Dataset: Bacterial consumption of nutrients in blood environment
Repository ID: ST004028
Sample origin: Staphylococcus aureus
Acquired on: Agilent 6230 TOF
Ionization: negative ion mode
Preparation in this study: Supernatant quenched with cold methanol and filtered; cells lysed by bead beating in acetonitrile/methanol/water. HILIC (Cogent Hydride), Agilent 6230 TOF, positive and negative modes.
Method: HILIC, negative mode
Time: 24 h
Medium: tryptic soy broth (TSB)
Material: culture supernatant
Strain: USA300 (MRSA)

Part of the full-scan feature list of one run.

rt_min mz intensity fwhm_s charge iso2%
5.02 519.168 6.6e4 4 - -
5.04 366.178 3.1e5 9 1 36
5.04 263.070 2.6e5 6 1 -
5.04 187.107 5.9e4 10 - -
5.04 293.123 5.7e4 6 1 -
5.04 229.118 5.6e4 5 - -
5.05 132.029 8.3e5 11 1 -
5.05 146.045 7.6e5 8 1 9
5.05 473.209 3.8e5 19 1 25
5.05 374.156 2.2e5 12 - -
5.05 330.180 2.0e5 7 - -
5.05 576.240 9.7e4 7 1 -
5.05 887.468 7.4e4 8 1 21
5.05 463.230 6.9e4 7 1 -
5.05 391.204 6.2e4 18 - -
5.05 393.189 5.9e4 18 - -
5.05 495.207 4.6e4 7 1 -
5.07 517.215 1.9e5 5 1 -
5.07 602.283 1.8e5 5 1 -
5.07 459.229 1.7e5 9 1 -
5.07 316.155 1.2e5 6 1 -
5.07 231.099 1.1e5 10 - -
5.07 419.206 1.1e5 5 - -
5.07 545.280 9.3e4 7 - -
5.07 170.022 7.2e4 5 - -
5.07 556.312 7.0e4 9 1 -
5.07 618.264 7.0e4 4 - -
5.07 523.216 6.4e4 6 - -
5.07 643.322 5.9e4 7 - -
5.07 392.115 4.9e4 5 - -
5.09 346.160 1.3e5 5 1 -
5.09 275.087 1.3e5 5 1 -
5.09 756.395 1.2e5 4 1 18
5.09 421.192 9.9e4 7 1 -
5.09 463.153 8.8e4 4 - -
5.09 261.072 8.8e4 4 - -
5.09 302.136 5.9e4 5 1 -
5.09 342.165 5.5e4 5 - -
5.10 247.093 1.2e5 4 - -
5.14 383.229 5.9e5 6 1 -
5.14 560.275 4.6e5 7 1 11
5.14 318.165 9.6e4 6 1 -
5.14 217.117 9.3e4 7 - -
5.14 397.244 4.7e4 6 - -
5.15 134.046 3.4e5 4 - -
5.15 180.051 2.5e5 4 - -
5.15 528.282 1.6e5 5 1 -
5.15 173.092 1.1e5 3 - -
5.15 248.039 1.0e5 8 - -
5.15 159.076 6.8e4 4 - -
5.15 213.123 5.3e4 3 - -
5.17 214.032 5.7e4 5 - -
5.24 860.846 5.7e4 50 1 -
5.25 792.859 7.6e4 59 1 -
5.25 159.076 5.5e4 5 - -
5.25 295.051 4.6e4 4 - -
5.29 248.959 1.0e6 8 1 2
5.29 180.972 7.9e5 9 1 1
5.29 316.947 7.1e5 6 1 2
5.29 384.934 5.1e5 8 1 3
5.29 452.922 3.0e5 8 1 3
5.29 520.909 2.4e5 35 1 4
5.29 588.897 1.8e5 59 1 4
5.29 320.033 6.2e4 5 1 -
5.29 388.020 5.1e4 5 - -
5.30 656.884 1.2e5 70 1 5
5.30 184.058 1.1e5 5 1 -
5.30 252.045 6.6e4 6 1 -
5.30 456.008 5.3e4 5 1 -
5.30 591.983 4.6e4 5 - -
5.35 724.871 9.0e4 64 - -
5.37 928.833 4.6e4 46 - -
5.44 549.166 8.6e4 13 1 7
5.64 170.042 7.7e4 12 1 -
5.64 238.029 4.6e4 12 - -
6.09 156.027 1.1e5 22 - -
6.19 224.014 7.8e4 24 - -
6.20 260.124 5.9e4 24 1 -
6.30 112.039 7.0e4 69 - -
6.34 135.970 9.8e4 73 - -
6.42 144.922 1.6e5 53 - -
6.52 132.922 8.0e4 80 1 -
6.62 723.502 3.4e5 15 1 11
6.62 713.473 2.9e5 15 1 40
6.64 791.489 2.2e5 16 1 13
6.80 363.128 4.9e4 24 1 -
6.95 175.071 7.4e4 13 1 -
7.04 309.132 6.5e4 7 1 43
7.05 319.161 6.3e5 6 1 2
7.05 387.149 3.6e5 6 1 3
7.05 273.156 7.1e4 6 1 -
7.15 212.920 4.6e4 21 - -
7.30 131.045 9.0e4 15 1 -
7.45 795.180 6.1e4 11 1 17
7.47 711.219 8.9e4 9 1 11
7.67 196.071 5.5e4 13 1 4
7.99 650.387 4.6e4 22 1 -
8.07 967.003 9.2e4 209 - -
8.09 128.958 2.9e5 104 - -
8.35 216.933 4.6e4 67 1 76
8.40 966.000 4.1e5 221 - -
8.47 196.946 7.9e4 122 - -
8.57 173.092 4.6e4 14 - -
8.63 264.933 7.0e4 107 - -
8.70 1017.657 6.5e4 15 1 20
8.72 949.669 1.0e5 14 1 19
8.72 939.641 8.3e4 14 1 51
8.77 298.151 1.1e5 33 - -
8.80 366.138 6.3e4 39 - -
8.98 119.035 1.3e5 110 - -
9.00 233.100 4.9e4 36 1 -
9.02 279.108 1.2e5 34 1 3
9.02 214.047 9.1e4 11 1 4
9.05 180.972 1.3e5 56 - -
9.05 242.113 8.0e4 21 1 -
9.08 112.039 5.9e4 103 - -
9.13 728.343 5.7e4 11 1 17
9.15 403.182 1.6e5 13 1 5
9.20 164.037 9.4e4 10 1 7
9.20 499.251 5.5e4 11 1 -
9.23 543.277 3.2e5 12 1 6
9.23 292.064 4.9e4 32 - -
9.30 506.236 1.6e5 10 1 6
9.30 542.212 6.4e4 10 - -
9.35 317.145 3.9e5 10 1 -
9.37 353.122 5.0e4 10 1 45
9.48 265.093 5.7e5 10 1 2
9.48 379.086 1.5e5 7 1 3
9.48 303.129 9.4e4 10 1 -
9.50 586.283 2.8e5 11 1 7
9.50 339.106 1.8e5 9 1 35
9.50 301.070 1.8e5 7 1 34
9.50 613.265 1.3e5 10 1 12
9.50 503.192 8.8e4 7 1 10
9.50 541.229 6.0e4 8 1 -
9.57 292.105 1.2e5 10 1 34
9.58 256.129 1.1e5 9 1 -
9.58 494.228 4.8e4 10 1 10
9.60 319.125 1.1e5 11 1 -
9.60 559.235 9.9e4 13 1 8
9.60 355.101 9.5e4 12 1 33
9.68 549.215 1.3e5 8 1 7
9.68 321.080 1.3e5 22 - -
9.70 243.064 8.2e4 18 1 31
9.75 237.090 4.1e5 117 1 -
9.77 271.077 2.7e5 27 1 -
9.78 269.080 8.1e5 27 - -
9.83 471.202 2.7e5 29 1 -
9.83 279.109 2.0e5 20 1 3
9.83 270.083 1.2e5 28 - -
9.83 1077.594 9.7e4 14 1 -
9.83 233.101 6.4e4 26 - -
9.83 237.984 5.0e4 131 - -
9.85 296.099 1.2e5 32 - -
9.87 347.096 1.6e6 33 1 -
10.00 414.198 1.6e5 10 1 5
10.02 351.091 8.0e4 13 - -
10.07 132.867 9.4e4 105 - -
10.12 180.972 7.1e4 65 - -
10.17 628.307 1.4e5 11 1 9
10.23 399.154 1.2e5 11 1 32
10.23 461.181 7.5e4 19 1 -
10.25 259.059 2.1e5 17 1 32
10.25 286.078 5.5e4 18 1 31
10.27 337.075 4.1e5 17 1 2
10.27 132.922 5.7e4 132 - -
10.28 144.922 1.6e5 110 1 -
10.28 135.970 1.2e5 111 - -
10.28 134.865 1.1e5 82 - -
10.32 626.297 4.8e5 11 1 -
10.37 210.968 5.9e4 64 - -
10.40 248.959 4.6e5 98 1 1
10.42 102.956 6.7e4 98 - -
10.43 61.988 1.6e5 124 - -
10.43 134.890 6.7e4 90 - -
10.45 955.971 2.8e5 140 - -
10.47 80.975 1.1e6 102 1 35
10.52 330.077 6.5e4 22 1 3
10.60 429.129 6.9e4 9 1 42
10.65 676.305 4.8e4 9 1 9
10.67 286.070 3.9e5 9 1 36
10.67 364.086 3.9e5 8 1 2
10.67 488.192 1.4e5 9 1 9
10.67 313.089 7.0e4 10 1 -
10.67 296.098 4.8e4 9 - -
10.68 660.310 9.0e4 8 1 10
10.72 208.972 8.4e4 86 1 -
10.75 957.969 9.8e4 142 - -
10.78 532.236 8.1e4 6 1 8
10.82 300.086 4.2e5 8 1 33
10.82 502.208 1.3e5 7 1 10
10.82 327.105 7.5e4 8 1 -
10.83 378.102 2.7e5 8 1 3
10.83 275.123 1.3e5 6 1 -
10.93 580.309 8.4e5 6 1 7
10.93 638.268 4.6e4 6 1 40
10.97 698.310 8.0e4 8 1 -
11.03 134.866 7.6e4 24 - -
11.07 373.065 1.5e5 26 1 7
11.07 295.049 1.0e5 79 1 -
